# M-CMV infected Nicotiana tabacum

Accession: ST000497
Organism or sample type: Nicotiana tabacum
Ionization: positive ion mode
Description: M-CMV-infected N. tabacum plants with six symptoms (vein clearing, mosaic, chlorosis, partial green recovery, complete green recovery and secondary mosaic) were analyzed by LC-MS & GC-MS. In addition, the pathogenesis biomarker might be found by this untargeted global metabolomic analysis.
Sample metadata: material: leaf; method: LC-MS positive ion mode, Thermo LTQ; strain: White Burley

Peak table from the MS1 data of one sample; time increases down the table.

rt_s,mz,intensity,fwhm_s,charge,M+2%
141,312.1,3.1e4,2,1,-
141,756.0,1.9e4,3,1,-
141,252.1,1.8e4,3,-,-
141,760.9,1.5e4,1,-,-
141,349.3,1.4e4,3,-,-
141,311.1,1.3e4,2,-,-
141,472.2,1.2e4,2,-,-
141,375.0,1.2e4,2,-,-
142,347.2,2.0e4,2,-,-
142,407.4,1.9e4,3,-,-
142,354.2,1.8e4,2,-,-
142,408.3,1.6e4,3,1,-
142,310.1,1.5e4,5,-,-
142,263.2,1.1e4,3,-,-
143,323.3,3.4e4,2,-,-
143,176.1,2.4e4,13,-,-
143,519.1,1.2e4,2,1,-
143,281.2,2.4e4,3,-,-
143,138.1,5.4e4,2,-,-
143,322.2,2.3e4,2,-,-
143,238.1,1.4e4,8,-,-
144,194.1,5.8e4,3,-,-
144,193.3,1.8e4,3,-,-
144,190.1,4.1e4,3,-,-
145,236.1,1.7e4,22,-,-
145,230.1,1.2e4,5,-,-
145,502.2,4.3e4,2,1,7
145,340.1,3.0e4,2,-,-
145,175.1,1.9e4,7,-,-
145,265.2,1.5e4,6,-,-
145,353.2,1.4e4,3,-,-
146,260.1,2.0e4,3,-,-
146,221.0,1.5e4,3,-,-
146,250.1,1.1e4,3,-,-
146,442.0,3.4e4,3,-,-
146,442.7,2.8e4,3,-,-
146,335.0,1.4e4,6,-,-
146,351.3,1.3e4,3,-,-
147,284.2,1.5e4,5,-,-
147,374.1,2.6e4,3,-,-
